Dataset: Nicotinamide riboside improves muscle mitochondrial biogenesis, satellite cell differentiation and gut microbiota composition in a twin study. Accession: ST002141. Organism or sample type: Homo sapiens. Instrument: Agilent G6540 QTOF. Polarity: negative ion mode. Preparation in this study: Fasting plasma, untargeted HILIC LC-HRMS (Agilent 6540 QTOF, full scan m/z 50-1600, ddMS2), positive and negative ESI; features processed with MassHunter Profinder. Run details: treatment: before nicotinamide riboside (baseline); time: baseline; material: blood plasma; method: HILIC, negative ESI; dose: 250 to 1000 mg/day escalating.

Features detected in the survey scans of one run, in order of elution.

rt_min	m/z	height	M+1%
11.74	436.997	1.1e3	-
11.74	789.001	1.1e3	-
11.74	280.990	1.1e3	-
11.74	710.999	1.1e3	-
11.74	290.989	1.1e3	-
11.74	636.997	1.0e3	-
11.74	764.997	9.4e2	-
11.74	907.001	8.7e2	-
11.75	399.002	1.2e3	-
11.75	895.003	9.8e2	-
11.75	773.008	9.5e2	-
11.76	384.996	1.2e3	-
11.76	723.000	1.1e3	-
11.76	286.993	8.9e2	-
11.76	877.005	8.7e2	50
11.76	283.002	8.3e2	-
11.76	855.001	8.2e2	-
11.77	679.002	1.2e3	-
11.77	306.993	1.2e3	-
11.77	704.996	1.1e3	-
11.77	765.010	9.5e2	-
11.77	675.004	9.3e2	-
11.78	809.009	1.0e3	-
11.78	236.982	9.8e2	-
11.78	428.999	9.5e2	-
11.78	861.006	9.3e2	-
11.78	316.988	9.2e2	-
11.78	831.010	9.0e2	-
11.78	905.008	8.4e2	-
11.79	420.998	1.2e3	-
11.79	711.007	1.2e3	-
11.79	242.988	1.0e3	-
11.79	917.015	9.3e2	-
11.80	421.000	9.6e2	-
11.81	346.993	1.3e3	-
11.81	259.000	1.2e3	-
11.81	744.999	1.2e3	-
11.81	537.000	1.2e3	-
11.81	430.999	1.1e3	-
11.81	288.995	1.1e3	-
11.81	747.002	1.1e3	-
11.81	857.000	8.3e2	-
11.82	426.992	1.3e3	-
11.82	452.998	1.2e3	-
11.82	529.000	1.2e3	-
11.82	292.989	1.1e3	-
11.82	837.003	1.0e3	-
11.82	797.000	1.0e3	-
11.83	873.004	1.1e3	-
11.83	330.994	1.1e3	-
11.83	571.004	9.6e2	-
11.83	779.004	9.4e2	-
11.84	296.994	1.2e3	-
11.84	291.001	9.8e2	-
11.84	835.005	9.7e2	-
11.84	182.989	8.9e2	-
11.86	492.996	1.2e3	-
11.86	739.002	1.2e3	-
11.86	673.007	1.1e3	-
11.86	663.009	1.1e3	-
11.86	735.003	1.1e3	-
11.86	316.992	1.0e3	-
11.86	949.012	1.0e3	-
11.86	825.006	1.0e3	-
11.86	957.008	8.2e2	-
11.87	494.995	1.2e3	-
11.87	627.001	1.2e3	-
11.87	364.999	9.9e2	-
11.87	857.012	9.0e2	-
11.88	681.002	1.1e3	-
11.88	452.993	1.1e3	-
11.88	716.999	9.8e2	-
11.89	619.001	1.3e3	-
11.89	715.005	1.2e3	-
11.89	414.997	1.2e3	-
11.89	653.001	1.1e3	-
11.89	240.991	1.1e3	-
11.89	260.995	9.3e2	-
11.89	258.996	9.3e2	-
11.89	762.997	8.9e2	-
11.89	921.004	8.8e2	-
11.89	893.000	8.3e2	-
11.90	613.001	1.2e3	-
11.90	394.994	1.2e3	-
11.90	348.994	1.2e3	-
11.90	675.000	1.1e3	-
11.90	637.002	1.1e3	-
11.90	765.000	1.1e3	-
11.90	659.004	1.0e3	-
11.90	745.011	1.0e3	-
11.90	845.005	1.0e3	-
11.90	925.009	8.4e2	-
11.90	749.009	8.3e2	-
11.90	254.989	8.2e2	-
11.90	168.991	8.1e2	-
11.91	813.007	1.2e3	-
11.91	577.002	1.0e3	-
11.91	755.000	9.9e2	-
11.92	629.001	1.3e3	-
11.92	657.000	1.3e3	-
11.92	526.990	1.1e3	-
11.92	718.990	1.1e3	-
11.92	574.998	1.1e3	-
11.92	801.005	9.5e2	-
11.92	803.008	8.6e2	-
11.92	252.991	8.5e2	-
11.93	416.997	1.3e3	-
11.93	402.997	1.2e3	-
11.93	707.004	1.1e3	-
11.93	428.992	1.0e3	-
11.93	610.995	9.6e2	-
11.93	821.005	9.1e2	-
11.94	648.999	1.2e3	-
11.94	654.999	1.2e3	-
11.94	625.005	9.9e2	-
11.95	520.996	1.2e3	-
11.95	621.002	1.2e3	-
11.96	863.003	9.3e2	-
11.96	336.991	8.8e2	-
11.97	600.993	1.2e3	-
11.97	595.000	1.1e3	-
11.97	839.006	1.1e3	-
11.97	691.002	1.1e3	-
11.97	456.998	1.0e3	-
11.97	841.004	1.0e3	-
11.97	672.996	9.3e2	-
11.97	961.000	8.8e2	-
11.97	1019.023	8.4e2	-
11.98	528.994	1.2e3	-
11.98	633.001	1.2e3	-
11.98	236.980	1.0e3	-
11.99	687.001	1.3e3	-
11.99	824.996	1.2e3	-
11.99	725.003	1.0e3	-
11.99	871.009	9.9e2	-
11.99	853.004	9.8e2	-
12.00	330.998	1.2e3	-
12.00	763.005	1.2e3	-
12.00	765.008	1.1e3	-
12.00	733.002	1.1e3	-
12.01	368.993	1.3e3	-
12.01	278.991	1.1e3	-
12.01	699.001	9.6e2	-
12.01	329.004	8.9e2	-
12.01	817.007	8.9e2	-
12.01	955.007	8.3e2	-
12.02	444.992	1.2e3	-
12.02	833.001	1.0e3	-
12.02	461.001	1.0e3	-
12.02	292.992	9.7e2	-
12.02	885.000	8.7e2	-
12.02	873.016	8.6e2	-
12.02	877.014	8.5e2	-
12.03	731.003	1.2e3	-
12.03	574.993	1.2e3	-
12.03	304.996	1.1e3	-
12.03	247.000	1.1e3	-
12.03	284.995	9.5e2	-
12.03	772.996	8.6e2	-
12.03	949.009	8.2e2	-
12.04	791.003	1.3e3	-
12.04	775.007	1.2e3	-
12.04	620.998	1.2e3	-
12.04	859.004	1.1e3	-
12.04	260.998	1.1e3	-
12.04	673.002	1.0e3	-
12.04	240.994	8.7e2	-
12.04	897.010	8.4e2	-
12.05	542.999	1.2e3	-
12.05	601.000	1.1e3	-
12.05	754.996	1.1e3	-
12.05	875.007	9.9e2	-
12.06	697.001	1.3e3	-
12.06	452.994	1.2e3	-
12.06	579.004	1.1e3	-
12.06	823.005	1.1e3	-
12.06	715.001	1.0e3	-
12.06	1035.006	9.6e2	-
12.06	593.002	9.4e2	-
12.07	640.999	1.2e3	-
12.07	634.998	1.2e3	-
12.07	709.002	1.1e3	41
12.08	482.996	1.3e3	-
12.08	855.003	9.9e2	-
12.08	752.999	9.8e2	-
12.08	813.000	9.6e2	-
12.09	438.997	1.2e3	-
12.09	665.004	1.2e3	-
12.09	575.001	1.2e3	-
12.09	707.000	8.4e2	-
12.10	719.001	1.3e3	-
12.10	588.996	1.3e3	-
12.10	606.997	1.2e3	-
12.10	724.998	1.1e3	-
12.10	291.004	9.8e2	-
12.10	737.002	9.4e2	-
12.11	336.994	1.2e3	-
12.11	280.986	1.0e3	-
12.11	801.001	1.0e3	-
12.11	284.994	9.7e2	-
